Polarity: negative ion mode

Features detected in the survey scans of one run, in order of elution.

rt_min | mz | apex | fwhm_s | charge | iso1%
15.37 | 184.869 | 2.0e1 | 10 | - | -
15.37 | 169.877 | 1.4e1 | 8 | - | -
15.37 | 109.943 | 7.1e0 | 6 | - | -
15.37 | 118.902 | 1.3e1 | 8 | - | -
15.38 | 202.863 | 7.1e0 | 4 | - | -
15.39 | 705.452 | 4.3e1 | 8 | - | -
15.39 | 101.931 | 3.9e1 | 9 | - | -
15.39 | 234.818 | 1.9e1 | 8 | - | -
15.40 | 112.987 | 2.9e1 | 5 | - | -
15.40 | 713.174 | 2.6e1 | 8 | - | -
15.40 | 292.777 | 7.1e0 | 5 | - | -
15.41 | 390.714 | 1.4e1 | 3 | - | -
15.41 | 486.283 | 8.1e0 | 5 | - | -
15.42 | 125.929 | 4.6e1 | 5 | - | -
15.42 | 114.935 | 3.7e1 | 16 | - | -
15.42 | 406.275 | 3.4e1 | 13 | - | -
15.42 | 308.753 | 2.2e1 | 4 | - | -
15.42 | 189.857 | 1.6e1 | 5 | - | -
15.44 | 101.932 | 3.8e1 | 12 | - | -
15.44 | 669.487 | 1.2e1 | 4 | - | -
15.45 | 113.928 | 3.3e1 | 25 | - | -
15.45 | 201.859 | 3.0e1 | 12 | - | -
15.45 | 743.462 | 1.1e1 | 7 | - | -
15.46 | 585.368 | 2.4e1 | 7 | - | -
15.47 | 314.781 | 7.0e0 | 4 | - | -
15.48 | 725.540 | 1.1e1 | 5 | - | -
15.49 | 494.110 | 1.4e1 | 3 | - | -
15.49 | 412.690 | 8.1e0 | 4 | - | -
15.50 | 125.930 | 4.3e1 | 19 | - | -
15.50 | 485.284 | 2.7e1 | 13 | - | -
15.51 | 184.865 | 2.4e1 | 13 | - | -
15.51 | 210.827 | 1.8e1 | 14 | - | -
15.53 | 925.247 | 2.0e1 | 3 | - | -
15.53 | 176.864 | 1.6e1 | 10 | - | -
15.53 | 376.717 | 1.5e1 | 5 | - | -
15.53 | 183.860 | 1.3e1 | 10 | - | -
15.53 | 705.459 | 3.8e1 | 9 | - | -
15.54 | 708.484 | 1.5e1 | 8 | - | -
15.54 | 241.802 | 1.2e1 | 5 | - | -
15.55 | 114.935 | 3.3e1 | 7 | - | -
15.55 | 197.859 | 1.7e1 | 5 | - | -
15.56 | 144.924 | 4.7e1 | 15 | - | -
15.57 | 189.857 | 1.0e1 | 4 | - | -
15.58 | 274.797 | 2.9e1 | 6 | - | -
15.58 | 198.866 | 1.3e1 | 5 | - | -
15.58 | 169.885 | 1.2e1 | 8 | - | -
15.59 | 113.928 | 4.3e1 | 14 | - | -
15.59 | 234.823 | 2.6e1 | 5 | - | -
15.59 | 135.899 | 1.7e1 | 4 | - | -
15.59 | 102.936 | 2.1e1 | 5 | - | -
15.61 | 341.717 | 1.0e1 | 3 | - | -
15.62 | 272.791 | 1.8e1 | 3 | - | -
15.62 | 805.615 | 1.2e1 | 5 | - | -
15.63 | 136.894 | 4.3e1 | 23 | - | -
15.63 | 465.332 | 1.9e1 | 7 | - | -
15.64 | 684.494 | 1.4e1 | 5 | - | -
15.64 | 705.460 | 3.4e1 | 12 | - | -
15.64 | 114.938 | 3.1e1 | 7 | - | -
15.64 | 312.754 | 1.2e1 | 5 | - | -
15.64 | 675.550 | 6.1e0 | 3 | - | -
15.65 | 118.927 | 2.6e1 | 6 | - | -
15.65 | 234.819 | 2.2e1 | 5 | - | -
15.66 | 136.892 | 4.0e1 | 9 | - | -
15.67 | 114.935 | 3.0e1 | 3 | - | -
15.67 | 925.227 | 2.4e1 | 6 | - | -
15.67 | 376.705 | 1.0e1 | 5 | - | -
15.68 | 741.499 | 1.5e1 | 4 | - | -
15.69 | 714.211 | 1.3e1 | 5 | - | -
15.69 | 585.375 | 9.1e0 | 7 | - | -
15.70 | 274.791 | 2.6e1 | 4 | - | -
15.70 | 198.860 | 1.8e1 | 4 | - | -
15.70 | 457.315 | 1.4e1 | 5 | - | -
15.70 | 160.839 | 9.1e0 | 3 | - | -
15.70 | 467.334 | 7.1e0 | 4 | - | -
15.71 | 135.899 | 1.8e1 | 9 | - | -
15.71 | 197.863 | 1.5e1 | 4 | - | -
15.71 | 471.352 | 9.1e0 | 5 | - | -
15.72 | 234.824 | 2.5e1 | 4 | - | -
15.73 | 310.751 | 1.7e1 | 5 | - | -
15.73 | 627.447 | 1.3e1 | 5 | - | -
15.73 | 695.566 | 8.1e0 | 4 | - | -
15.74 | 174.865 | 2.4e1 | 16 | - | -
15.74 | 263.169 | 1.4e1 | 3 | - | -
15.75 | 308.756 | 2.3e1 | 7 | - | -
15.75 | 210.820 | 1.4e1 | 8 | - | -
15.75 | 290.788 | 9.1e0 | 6 | - | -
15.75 | 374.726 | 1.5e1 | 4 | - | -
15.75 | 789.223 | 8.3e0 | 4 | - | -
15.76 | 293.180 | 3.0e1 | 3 | - | -
15.76 | 185.871 | 8.5e0 | 4 | - | -
15.76 | 145.928 | 8.1e0 | 6 | - | -
15.77 | 198.865 | 1.8e1 | 4 | - | -
15.81 | 201.860 | 3.0e1 | 9 | - | -
15.81 | 1001.278 | 1.3e1 | 3 | - | -
15.81 | 325.188 | 3.6e1 | 22 | - | -
15.81 | 707.475 | 2.7e1 | 7 | - | -
15.81 | 202.860 | 8.1e0 | 3 | - | -
15.82 | 136.895 | 4.1e1 | 6 | - | -
15.82 | 613.399 | 2.7e1 | 7 | - | -
15.82 | 236.822 | 1.0e1 | 4 | - | -
15.82 | 427.178 | 9.1e0 | 5 | - | -
15.83 | 293.180 | 3.0e1 | 3 | - | -
15.83 | 465.328 | 2.5e1 | 5 | - | -
15.83 | 263.171 | 1.6e1 | 4 | - | -
15.84 | 198.866 | 1.6e1 | 7 | - | -
15.84 | 210.821 | 9.8e0 | 4 | - | -
15.85 | 118.923 | 2.2e1 | 5 | - | -
15.85 | 356.164 | 2.1e1 | 5 | - | -
15.85 | 197.858 | 1.6e1 | 7 | - | -
15.86 | 707.487 | 2.6e1 | 7 | - | -
15.86 | 406.272 | 3.3e1 | 6 | - | -
15.86 | 357.169 | 2.0e1 | 6 | - | -
15.86 | 123.904 | 1.3e1 | 3 | - | -
15.86 | 387.706 | 1.1e1 | 8 | - | -
15.86 | 276.781 | 1.0e1 | 3 | - | -
15.87 | 274.784 | 1.7e1 | 7 | - | -
15.88 | 925.247 | 3.7e1 | 2 | - | -
15.88 | 216.852 | 3.5e1 | 5 | - | -
15.88 | 705.451 | 2.2e1 | 5 | - | -
15.88 | 310.749 | 1.6e1 | 6 | - | -
15.88 | 202.865 | 1.2e1 | 5 | - | -
15.88 | 195.818 | 1.2e1 | 6 | - | -
15.88 | 183.858 | 1.1e1 | 8 | - | -
15.89 | 136.891 | 3.8e1 | 3 | - | -
15.90 | 713.183 | 2.3e1 | 5 | - | -
15.91 | 406.280 | 3.7e1 | 11 | - | -
15.91 | 683.481 | 2.4e1 | 4 | - | -
15.91 | 102.940 | 1.8e1 | 5 | - | -
15.91 | 807.634 | 1.1e1 | 8 | - | -
15.91 | 234.821 | 3.4e1 | 6 | - | -
15.91 | 705.467 | 2.2e1 | 3 | - | -
15.92 | 160.848 | 1.5e1 | 4 | - | -
15.92 | 182.990 | 6.4e0 | 5 | - | -
15.93 | 132.928 | 8.1e0 | 5 | - | -
15.94 | 135.896 | 1.6e1 | 5 | - | -
15.95 | 683.502 | 3.3e1 | 7 | - | -
15.95 | 210.823 | 1.4e1 | 5 | - | -
15.95 | 311.170 | 1.0e1 | 6 | - | -
15.95 | 185.866 | 9.1e0 | 5 | - | -
15.96 | 339.204 | 1.6e1 | 4 | - | -
15.97 | 144.926 | 3.3e1 | 5 | - | -
15.97 | 162.839 | 1.5e1 | 5 | - | -
15.97 | 585.380 | 9.1e0 | 6 | - | -
15.98 | 499.361 | 4.1e1 | 5 | - | -
15.98 | 355.161 | 1.6e1 | 6 | - | -
15.98 | 481.346 | 1.6e1 | 3 | - | -
15.98 | 927.218 | 7.1e0 | 5 | - | -
15.99 | 136.894 | 4.2e1 | 12 | - | -
16.00 | 293.182 | 3.6e1 | 10 | - | -
16.00 | 169.876 | 1.2e1 | 4 | - | -
16.00 | 141.927 | 8.1e0 | 7 | - | -
16.02 | 144.922 | 3.4e1 | 3 | - | -
16.02 | 310.748 | 1.4e1 | 5 | - | -
16.02 | 805.621 | 2.3e1 | 5 | - | -
16.03 | 713.187 | 2.7e1 | 5 | - | -
16.03 | 213.862 | 7.1e0 | 3 | - | -
16.04 | 118.933 | 1.3e1 | 4 | - | -
16.04 | 486.327 | 1.1e1 | 3 | - | -
16.05 | 409.277 | 2.4e1 | 4 | - | -
16.05 | 267.790 | 7.0e0 | 4 | - | -
16.06 | 218.832 | 2.2e1 | 5 | - | -
16.06 | 521.325 | 1.4e1 | 5 | - | -
16.06 | 395.288 | 1.3e1 | 5 | - | -
16.06 | 310.752 | 1.1e1 | 6 | - | -
16.07 | 101.932 | 4.8e1 | 68 | - | -
16.07 | 123.903 | 8.4e0 | 4 | - | -
16.07 | 457.350 | 6.1e0 | 3 | - | -
16.08 | 479.352 | 1.1e1 | 4 | - | -
16.08 | 235.822 | 8.1e0 | 5 | - | -
16.08 | 118.900 | 1.3e1 | 6 | - | -
16.09 | 705.467 | 2.8e1 | 4 | - | -
16.09 | 637.177 | 1.3e1 | 5 | - | -
16.10 | 325.184 | 3.0e1 | 7 | - | -
16.10 | 114.938 | 2.2e1 | 8 | - | -
16.10 | 187.852 | 1.1e1 | 4 | - | -
16.10 | 217.863 | 1.0e1 | 3 | - | -
16.10 | 142.945 | 6.1e0 | 3 | - | -
16.12 | 184.864 | 2.9e1 | 2 | - | -
16.12 | 236.822 | 1.2e1 | 4 | - | -
16.12 | 135.900 | 1.1e1 | 4 | - | -
16.13 | 713.186 | 2.5e1 | 7 | - | -
16.13 | 162.839 | 1.5e1 | 7 | - | -
16.13 | 485.291 | 3.1e1 | 11 | - | -
16.13 | 684.517 | 3.1e1 | 4 | - | -
16.14 | 160.843 | 1.4e1 | 12 | - | -
16.14 | 118.901 | 1.3e1 | 8 | - | -
16.14 | 789.211 | 5.1e0 | 7 | - | -
16.15 | 761.479 | 6.0e0 | 6 | - | -
16.16 | 925.243 | 2.4e1 | 7 | - | -
16.16 | 222.847 | 1.3e1 | 4 | - | -
16.16 | 723.545 | 1.1e1 | 4 | - | -
16.17 | 348.758 | 5.1e0 | 4 | - | -
16.18 | 114.935 | 2.5e1 | 14 | - | -
16.18 | 218.828 | 2.5e1 | 5 | - | -
16.18 | 433.337 | 2.2e1 | 5 | - | -
16.18 | 466.345 | 6.1e0 | 4 | - | -
16.18 | 457.306 | 6.1e0 | 5 | - | -
16.18 | 173.864 | 4.1e0 | 4 | - | -
16.19 | 705.459 | 2.6e1 | 4 | - | -
16.19 | 118.932 | 1.7e1 | 5 | - | -
